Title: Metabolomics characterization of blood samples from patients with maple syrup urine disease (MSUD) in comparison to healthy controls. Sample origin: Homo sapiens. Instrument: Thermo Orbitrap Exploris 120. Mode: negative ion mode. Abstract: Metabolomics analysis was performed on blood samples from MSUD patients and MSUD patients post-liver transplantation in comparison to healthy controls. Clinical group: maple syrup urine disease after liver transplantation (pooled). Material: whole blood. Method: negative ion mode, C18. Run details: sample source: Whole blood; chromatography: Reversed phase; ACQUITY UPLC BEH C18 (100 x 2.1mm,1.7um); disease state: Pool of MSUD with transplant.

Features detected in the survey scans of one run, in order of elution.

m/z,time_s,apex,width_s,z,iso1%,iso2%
159.939,77,2.8e5,5,-,-,-
134.895,77,1.8e5,13,-,-,-
114.934,77,1.6e5,4,-,-,-
368.927,77,5.0e4,29,-,-,-
89.024,78,3.5e5,4,-,-,-
120.032,78,3.5e5,1,-,-,-
117.929,78,3.4e5,2,-,-,-
174.955,78,3.0e5,12,-,-,-
141.017,78,6.6e5,5,-,-,-
100.934,78,2.9e5,15,-,-,-
114.934,79,1.6e5,4,-,-,-
411.936,79,1.5e5,52,-,-,-
217.003,79,4.3e5,32,-,-,-
371.920,79,7.8e4,45,-,-,-
117.929,80,3.2e5,1,-,-,-
160.038,80,1.9e5,7,-,-,-
161.046,80,1.3e5,17,1,8,-
412.933,80,1.1e5,53,-,-,-
410.938,80,8.2e4,54,-,-,-
235.966,80,5.7e4,6,-,-,-
410.827,80,5.2e4,32,-,-,-
121.030,80,5.1e4,3,-,-,-
127.001,80,1.9e5,5,-,-,-
80.917,81,6.7e5,8,-,-,-
117.929,81,3.5e5,3,-,-,-
235.967,81,6.2e4,6,-,-,-
220.960,81,3.6e5,29,-,-,-
163.953,81,6.3e4,56,-,-,-
141.017,82,6.8e5,4,-,-,-
89.024,82,3.6e5,2,-,-,-
369.925,82,1.6e5,53,-,-,-
75.009,82,1.1e5,14,-,-,-
118.927,82,1.0e5,15,-,-,-
233.867,83,1.1e5,52,-,-,-
89.024,83,3.7e5,1,-,-,-
144.923,84,8.9e4,4,-,-,-
127.001,84,1.8e5,8,-,-,-
232.869,84,8.0e4,53,-,-,-
235.966,84,6.1e4,6,-,-,-
235.982,85,5.8e4,32,-,-,-
89.024,85,3.7e5,2,-,-,-
176.950,85,1.3e5,15,-,-,-
160.038,85,1.9e5,3,-,-,-
89.024,86,3.7e5,2,-,-,-
370.923,86,1.9e5,53,-,-,-
129.056,86,1.6e5,9,-,-,-
141.017,87,6.8e5,4,-,-,-
238.969,87,2.9e5,66,-,-,-
160.038,87,2.0e5,3,-,-,-
235.980,87,5.5e4,7,-,-,-
147.959,87,1.6e5,4,-,-,-
80.917,87,6.7e5,4,-,-,-
311.982,87,5.0e4,63,-,-,-
413.931,88,7.0e4,39,-,-,-
178.966,88,6.3e4,58,-,-,-
141.017,89,6.6e5,2,-,-,-
89.024,90,3.5e5,1,-,-,-
80.917,90,6.5e5,2,-,-,-
235.966,90,6.2e4,8,-,-,-
217.003,90,4.3e5,7,-,-,-
237.971,90,8.8e4,58,-,-,-
118.016,91,8.0e4,19,-,-,-
356.907,91,1.1e5,37,-,-,-
398.917,91,6.2e4,12,-,-,-
175.953,92,5.6e4,56,-,-,-
142.925,92,4.0e5,3,-,-,-
89.024,92,3.6e5,2,-,-,-
174.955,92,3.2e5,9,-,-,-
160.939,92,2.0e5,9,1,15,-
160.931,92,6.3e4,4,-,-,-
160.939,92,1.6e5,1,1,19,-
176.970,92,1.4e5,27,-,-,-
80.917,92,6.7e5,4,-,-,-
217.003,92,5.6e5,3,-,-,-
162.934,92,2.4e5,4,-,-,-
162.931,92,1.9e5,3,-,-,-
237.975,92,1.4e5,59,-,-,-
202.987,92,1.4e5,31,-,-,-
161.987,92,1.4e5,1,-,-,-
355.909,92,8.2e4,42,1,13,-
397.920,93,8.3e4,32,-,-,-
127.001,93,2.4e5,3,-,-,-
222.961,93,5.3e4,57,1,23,-
131.071,93,1.0e5,2,-,-,-
235.966,93,5.4e4,11,-,-,-
161.987,94,2.5e5,1,-,-,-
303.961,94,6.1e4,33,-,-,-
142.925,94,4.6e5,2,-,-,-
137.036,94,6.8e4,2,-,-,-
235.967,94,5.7e4,5,-,-,-
138.056,94,7.7e4,2,-,-,-
267.074,94,4.1e5,1,1,13,-
715.801,94,2.5e5,1,2,75,-
373.209,94,1.7e5,2,1,19,-
672.285,94,1.4e5,1,1,18,-
248.023,94,1.4e5,1,-,-,-
165.075,95,2.0e5,2,-,-,-
147.045,95,1.0e5,2,-,-,-
151.051,95,8.0e4,1,-,-,-
420.145,95,6.5e4,1,-,-,-
117.929,95,2.7e5,21,-,-,-
99.926,95,6.4e4,3,-,-,-
236.980,95,5.1e4,66,-,-,-
174.951,95,3.1e5,3,-,-,-
147.045,95,1.7e5,1,-,-,-
131.071,96,4.5e5,2,1,7,-
190.054,96,3.7e5,2,-,-,-
130.059,96,3.6e5,1,-,-,-
203.050,96,1.4e5,2,-,-,-
143.916,96,6.2e4,4,-,-,-
187.098,96,2.6e5,2,1,9,-
310.050,96,8.9e4,1,-,-,-
118.927,96,7.0e4,7,-,-,-
80.917,96,7.0e5,9,-,-,-
78.919,96,6.5e5,11,-,-,-
418.129,96,1.2e5,1,-,-,-
190.051,96,5.3e4,2,-,-,-
392.150,96,5.1e4,2,-,-,-
147.045,97,5.3e5,2,1,12,-
341.031,97,3.3e5,2,1,13,-
101.934,97,2.5e5,5,-,-,-
237.916,97,9.0e4,8,-,-,-
435.688,97,7.0e4,1,-,-,-
188.002,97,6.2e4,2,-,-,-
443.125,97,6.1e4,3,-,-,-
255.087,97,5.9e4,2,-,-,-
254.067,97,5.8e4,1,-,-,-
641.818,97,5.4e4,1,-,-,-
238.913,97,3.5e5,9,-,-,-
340.034,97,1.8e5,2,1,11,33
327.016,97,1.2e5,2,-,-,-
446.089,97,1.1e5,1,-,-,-
246.075,97,1.1e5,2,-,-,-
617.738,97,9.6e4,1,2,68,-
445.092,97,7.6e4,1,-,-,-
215.092,97,6.0e4,4,-,-,-
158.082,97,5.3e4,3,-,-,-
295.028,97,1.3e5,2,-,-,-
239.913,97,6.0e4,11,-,-,-
497.176,97,5.7e4,3,-,-,-
411.073,97,5.6e4,2,-,-,-
208.062,97,4.9e5,2,1,10,-
459.050,97,2.7e5,1,1,27,-
204.981,97,2.3e5,2,-,-,-
489.179,97,9.5e4,3,2,69,-
532.197,97,5.6e4,2,-,-,-
124.040,97,5.2e4,9,-,-,-
177.968,98,6.2e5,5,-,-,-
93.021,98,2.3e5,24,-,-,-
201.113,98,1.3e5,4,-,-,-
340.117,98,9.7e4,2,-,-,-
199.007,98,9.7e4,2,-,-,-
281.971,98,8.0e4,2,-,-,-
199.098,98,7.8e4,5,-,-,-
423.152,98,5.1e4,2,-,-,-
159.103,98,1.3e5,3,-,-,-
160.044,98,8.5e4,2,-,-,-
172.098,98,7.6e4,3,-,-,-
411.139,98,6.9e4,2,-,-,-
245.139,98,6.5e4,2,-,-,-
477.160,98,6.4e4,2,-,-,-
595.699,98,6.4e4,2,-,-,-
498.184,98,6.0e4,3,-,-,-
608.725,98,5.0e4,4,2,87,-
474.155,98,5.0e4,3,-,-,-
306.016,98,2.3e5,3,1,11,-
478.186,98,1.0e5,2,-,-,-
940.765,98,9.4e4,2,-,-,-
277.976,98,9.3e4,2,-,-,-
587.701,98,8.8e4,3,-,-,-
376.057,98,7.5e4,2,-,-,-
941.100,98,7.1e4,2,-,-,-
164.035,98,2.3e5,2,-,-,-
406.165,98,1.2e5,2,-,-,-
85.066,98,1.1e5,3,-,-,-
488.171,98,8.4e4,4,-,-,-
228.981,99,4.2e5,3,1,7,-
211.059,99,1.8e5,3,-,-,-
235.080,99,9.1e4,3,-,-,-
397.142,99,9.0e4,2,2,32,-
281.101,99,8.9e4,2,-,-,-
227.140,99,7.9e4,3,-,-,-
375.059,99,7.6e4,2,-,-,-
244.997,99,6.9e4,3,-,-,-
292.000,99,6.6e4,2,-,-,-
450.084,99,6.4e4,2,-,-,-
214.033,99,6.4e4,2,-,-,-
184.991,99,6.4e4,2,-,-,-
696.865,99,5.9e4,1,-,-,-
445.102,99,5.7e4,1,-,-,-
449.086,99,5.2e4,2,-,-,-
375.166,99,5.0e4,2,-,-,-
363.029,99,3.3e5,2,1,11,-
391.151,99,2.6e5,1,1,21,-
165.056,99,2.5e5,1,-,-,-
305.018,99,1.9e5,3,1,10,46
380.042,99,1.4e5,2,1,16,-
476.171,99,1.2e5,2,-,-,-
379.044,99,1.1e5,2,-,-,-
243.992,99,1.1e5,2,-,-,-
